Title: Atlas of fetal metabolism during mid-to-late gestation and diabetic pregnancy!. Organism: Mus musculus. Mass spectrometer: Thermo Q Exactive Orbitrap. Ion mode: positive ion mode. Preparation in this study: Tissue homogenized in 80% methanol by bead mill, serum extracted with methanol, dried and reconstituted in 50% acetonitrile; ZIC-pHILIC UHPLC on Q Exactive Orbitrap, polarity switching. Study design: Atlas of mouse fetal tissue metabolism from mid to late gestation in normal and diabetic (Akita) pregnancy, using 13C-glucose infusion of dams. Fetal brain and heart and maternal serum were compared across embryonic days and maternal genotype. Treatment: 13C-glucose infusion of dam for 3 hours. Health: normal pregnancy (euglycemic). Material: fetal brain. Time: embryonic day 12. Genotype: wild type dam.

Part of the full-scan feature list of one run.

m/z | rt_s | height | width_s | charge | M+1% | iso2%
147.0971 | 754 | 3.4e4 | 26 | - | - | -
382.1984 | 754 | 3.2e4 | 29 | - | - | -
492.1367 | 754 | 3.1e4 | 20 | - | - | -
506.1263 | 754 | 3.0e4 | 26 | - | - | -
257.1481 | 754 | 2.9e4 | 237 | - | - | -
401.0478 | 754 | 2.8e4 | 26 | - | - | -
147.1007 | 754 | 2.7e4 | 23 | - | - | -
73.9023 | 754 | 2.7e4 | 13 | - | - | -
262.0491 | 754 | 2.5e4 | 23 | - | - | -
348.0702 | 754 | 2.3e4 | 20 | - | - | -
833.2068 | 754 | 1.9e4 | 16 | - | - | -
432.2539 | 754 | 1.9e4 | 20 | - | - | -
80.5180 | 754 | 1.7e4 | 16 | - | - | -
238.1786 | 754 | 1.3e4 | 499 | - | - | -
225.0889 | 754 | 1.2e4 | 26 | - | - | -
274.1744 | 754 | 1.1e4 | 68 | - | - | -
177.0538 | 754 | 9.6e3 | 445 | - | - | -
250.1789 | 754 | 9.5e3 | 269 | - | - | -
300.1998 | 754 | 8.4e3 | 475 | - | - | -
331.0002 | 754 | 7.6e3 | 335 | - | - | -
216.1585 | 754 | 7.2e3 | 418 | - | - | -
187.1068 | 754 | 7.0e3 | 106 | - | - | -
212.0855 | 757 | 1.5e5 | 40 | - | - | -
366.0385 | 757 | 1.1e5 | 29 | 1 | 15 | -
147.1299 | 757 | 7.5e4 | 16 | - | - | -
174.1229 | 757 | 5.2e4 | 20 | - | - | -
251.1587 | 757 | 4.6e4 | 26 | - | - | -
490.1484 | 757 | 2.7e4 | 26 | - | - | -
212.0772 | 757 | 2.4e4 | 36 | - | - | -
229.1532 | 757 | 2.2e4 | 39 | - | - | -
382.0124 | 757 | 1.8e4 | 29 | - | - | -
128.0701 | 757 | 1.4e4 | 36 | - | - | -
442.0203 | 757 | 1.2e4 | 16 | - | - | -
247.1768 | 757 | 1.2e4 | 20 | - | - | -
468.2412 | 757 | 1.2e4 | 97 | - | - | -
394.1869 | 757 | 1.2e4 | 90 | - | - | -
161.0912 | 757 | 9.1e3 | 47 | - | - | -
213.1224 | 757 | 8.1e3 | 181 | - | - | -
250.0495 | 760 | 9.7e4 | 92 | 1 | 9 | -
212.0803 | 760 | 4.8e4 | 53 | - | - | -
407.0525 | 760 | 2.0e4 | 29 | - | - | -
257.1786 | 760 | 1.2e4 | 13 | - | - | -
217.1784 | 760 | 1.1e4 | 369 | - | - | -
180.1009 | 760 | 1.0e4 | 84 | - | - | -
160.0747 | 760 | 1.0e4 | 29 | - | - | -
177.1014 | 760 | 1.0e4 | 42 | - | - | -
150.0259 | 760 | 7.6e3 | 26 | - | - | -
157.1692 | 764 | 5.3e4 | 77 | - | - | -
235.0790 | 764 | 4.1e4 | 132 | - | - | -
236.0718 | 764 | 2.7e4 | 473 | - | - | -
388.0203 | 764 | 2.7e4 | 33 | - | - | -
257.1514 | 764 | 2.7e4 | 39 | - | - | -
249.0659 | 764 | 1.4e4 | 19 | - | - | -
200.1635 | 764 | 1.3e4 | 359 | - | - | -
423.0295 | 764 | 1.2e4 | 23 | - | - | -
370.2316 | 764 | 1.1e4 | 142 | - | - | -
171.0878 | 764 | 9.6e3 | 103 | - | - | -
201.1226 | 764 | 7.9e3 | 53 | - | - | -
369.0543 | 764 | 6.6e3 | 13 | - | - | -
289.0519 | 767 | 1.2e4 | 19 | - | - | -
209.0682 | 767 | 1.1e4 | 16 | - | - | -
134.0805 | 767 | 9.8e3 | 340 | - | - | -
175.1414 | 770 | 1.4e5 | 16 | - | - | -
175.0574 | 770 | 1.2e5 | 16 | - | - | -
113.0707 | 770 | 9.9e3 | 136 | - | - | -
429.0342 | 770 | 9.2e3 | 13 | - | - | -
184.1325 | 770 | 8.7e3 | 325 | - | - | -
136.0751 | 770 | 8.1e3 | 336 | - | - | -
219.1327 | 773 | 1.2e4 | 19 | - | - | -
188.0910 | 773 | 9.0e3 | 455 | - | - | -
200.1826 | 773 | 7.8e3 | 438 | - | - | -
175.0557 | 777 | 1.7e5 | 27 | 1 | 7 | -
175.1783 | 777 | 1.0e5 | 23 | - | - | -
123.0399 | 777 | 1.0e5 | 513 | 1 | 12 | -
175.0988 | 777 | 3.4e4 | 27 | - | - | -
130.0970 | 777 | 2.5e4 | 33 | - | - | -
178.1280 | 777 | 2.0e4 | 27 | - | - | -
187.1068 | 777 | 9.9e3 | 184 | - | - | -
87.0785 | 777 | 9.2e3 | 27 | - | - | -
391.9582 | 777 | 8.5e3 | 128 | - | - | -
158.0916 | 780 | 1.5e5 | 33 | 1 | 9 | -
219.1075 | 780 | 4.9e4 | 27 | - | - | -
70.0649 | 780 | 4.4e4 | 30 | - | - | -
349.2283 | 780 | 4.3e4 | 17 | - | - | -
295.0760 | 780 | 3.1e4 | 27 | - | - | -
254.0908 | 780 | 2.8e4 | 27 | - | - | -
165.0667 | 780 | 2.1e4 | 421 | - | - | -
253.0948 | 780 | 1.7e4 | 30 | - | - | -
317.0580 | 780 | 1.5e4 | 23 | - | - | -
179.0896 | 780 | 1.4e4 | 27 | - | - | -
235.0968 | 780 | 1.4e4 | 20 | - | - | -
408.1861 | 780 | 1.4e4 | 17 | - | - | -
313.0734 | 780 | 1.1e4 | 17 | - | - | -
195.0641 | 780 | 1.0e4 | 465 | - | - | -
182.1167 | 780 | 9.4e3 | 57 | - | - | -
179.1057 | 780 | 7.8e3 | 27 | - | - | -
81.0450 | 780 | 7.4e3 | 136 | - | - | -
206.1381 | 780 | 6.9e3 | 329 | - | - | -
314.1775 | 780 | 6.8e3 | 30 | - | - | -
175.1100 | 783 | 2.1e5 | 30 | - | - | -
175.0936 | 783 | 2.0e5 | 37 | 1 | 6 | -
219.0817 | 783 | 1.2e5 | 27 | - | - | -
175.0582 | 783 | 1.1e5 | 13 | 1 | 10 | -
175.1809 | 783 | 1.1e5 | 27 | - | - | -
175.1024 | 783 | 7.5e4 | 30 | - | - | -
175.1304 | 783 | 5.6e4 | 27 | - | - | -
238.1134 | 783 | 5.2e4 | 27 | - | - | -
237.0798 | 783 | 3.8e4 | 27 | - | - | -
371.2103 | 783 | 2.7e4 | 17 | - | - | -
213.0736 | 783 | 2.3e4 | 27 | - | - | -
259.0739 | 783 | 2.1e4 | 23 | - | - | -
235.0554 | 783 | 1.6e4 | 23 | - | - | -
391.0502 | 783 | 1.2e4 | 23 | - | - | -
242.1564 | 783 | 1.1e4 | 366 | - | - | -
277.0717 | 783 | 1.1e4 | 23 | - | - | -
295.1172 | 783 | 1.0e4 | 17 | - | - | -
202.1430 | 783 | 1.0e4 | 370 | - | - | -
406.2196 | 783 | 6.4e3 | 26 | - | - | -
279.0917 | 783 | 5.9e3 | 44 | - | - | -
146.1645 | 786 | 9.9e4 | 546 | - | - | -
175.0862 | 786 | 9.1e4 | 20 | - | - | -
175.1079 | 786 | 7.0e4 | 40 | - | - | -
175.1473 | 786 | 4.5e4 | 23 | - | - | -
175.1581 | 786 | 1.7e4 | 23 | - | - | -
264.1577 | 786 | 1.0e4 | 348 | - | - | -
271.2252 | 786 | 9.5e3 | 318 | - | - | -
74.0233 | 786 | 9.2e3 | 20 | - | - | -
190.1430 | 786 | 8.5e3 | 84 | - | - | -
332.0518 | 786 | 8.1e3 | 243 | - | - | -
288.2515 | 786 | 7.7e3 | 76 | - | - | -
169.0851 | 786 | 7.6e3 | 332 | - | - | -
176.9607 | 786 | 7.3e3 | 125 | - | - | -
415.2089 | 786 | 7.1e3 | 37 | - | - | -
170.1282 | 786 | 6.5e3 | 44 | - | - | -
175.1341 | 790 | 5.2e4 | 33 | - | - | -
212.1746 | 790 | 4.6e4 | 30 | - | - | -
255.0961 | 790 | 4.5e4 | 34 | - | - | -
175.1515 | 790 | 3.8e4 | 20 | - | - | -
166.0636 | 790 | 2.8e4 | 421 | - | - | -
212.1369 | 790 | 1.8e4 | 62 | - | - | -
244.9316 | 790 | 1.0e4 | 115 | - | - | -
157.1077 | 790 | 9.7e3 | 26 | - | - | -
222.1112 | 790 | 9.2e3 | 17 | - | - | -
73.0631 | 790 | 8.6e3 | 30 | - | - | -
190.9565 | 790 | 7.9e3 | 83 | - | - | -
211.1684 | 790 | 7.0e3 | 116 | - | - | -
128.0814 | 790 | 6.6e3 | 55 | - | - | -
183.1371 | 790 | 5.9e3 | 17 | - | - | -
256.9819 | 790 | 5.2e3 | 27 | - | - | -
137.0703 | 793 | 1.9e5 | 31 | 1 | 7 | -
175.1367 | 793 | 3.6e4 | 30 | - | - | -
125.0374 | 793 | 1.4e4 | 506 | - | - | -
173.1277 | 793 | 1.0e4 | 363 | - | - | -
178.9853 | 793 | 8.6e3 | 149 | - | - | -
384.2186 | 793 | 8.4e3 | 105 | - | - | -
336.9132 | 793 | 7.9e3 | 14 | - | - | -
112.0503 | 793 | 7.6e3 | 285 | - | - | -
158.9212 | 793 | 7.4e3 | 215 | - | - | -
180.0856 | 793 | 6.8e3 | 289 | - | - | -
164.0077 | 793 | 6.3e3 | 41 | - | - | -
286.1996 | 793 | 6.2e3 | 261 | - | - | -
275.0894 | 797 | 2.0e4 | 280 | - | - | -
291.0669 | 797 | 1.4e4 | 284 | - | - | -
118.0722 | 797 | 8.8e3 | 538 | - | - | -
115.0864 | 797 | 7.3e3 | 76 | - | - | -
239.9310 | 797 | 7.3e3 | 275 | - | - | -
180.9032 | 797 | 7.0e3 | 112 | - | - | -
227.1989 | 797 | 6.4e3 | 54 | - | - | -
164.0661 | 800 | 1.7e5 | 438 | - | - | -
203.0056 | 800 | 2.5e4 | 214 | - | - | -
322.9083 | 800 | 1.3e4 | 83 | - | - | -
318.9368 | 800 | 8.4e3 | 125 | - | - | -
198.9423 | 800 | 6.9e3 | 70 | - | - | -
186.9109 | 800 | 6.2e3 | 63 | - | - | -
212.0744 | 804 | 2.4e4 | 27 | - | - | -
212.1179 | 804 | 2.0e4 | 97 | - | - | -
242.9981 | 804 | 1.0e4 | 191 | - | - | -
226.1065 | 804 | 6.3e3 | 227 | - | - | -
451.1168 | 807 | 6.9e4 | 20 | 1 | 19 | -
473.0990 | 807 | 3.0e4 | 17 | - | - | -
218.9831 | 807 | 1.4e4 | 246 | - | - | -
217.9488 | 807 | 1.3e4 | 270 | - | - | -
201.9719 | 807 | 1.3e4 | 191 | - | - | -
222.9198 | 807 | 1.0e4 | 153 | - | - | -
396.9134 | 807 | 1.0e4 | 76 | - | - | -
354.0336 | 807 | 9.8e3 | 139 | - | - | -
215.0752 | 807 | 7.8e3 | 302 | - | - | -
232.1165 | 807 | 6.2e3 | 282 | - | - | -
124.0034 | 807 | 6.2e3 | 272 | - | - | -
253.1460 | 807 | 6.1e3 | 140 | - | - | -
258.2048 | 807 | 5.4e3 | 24 | - | - | -
112.0755 | 807 | 5.3e3 | 52 | - | - | -
340.0268 | 807 | 4.9e3 | 42 | - | - | -
189.1631 | 811 | 3.2e4 | 24 | - | - | -
189.1266 | 811 | 2.2e4 | 24 | - | - | -
163.0321 | 811 | 1.9e4 | 308 | - | - | -
252.1618 | 811 | 1.7e4 | 31 | - | - | -
189.1466 | 811 | 1.2e4 | 77 | - | - | -
233.0974 | 811 | 1.1e4 | 20 | - | - | -
215.0151 | 811 | 1.0e4 | 145 | - | - | -
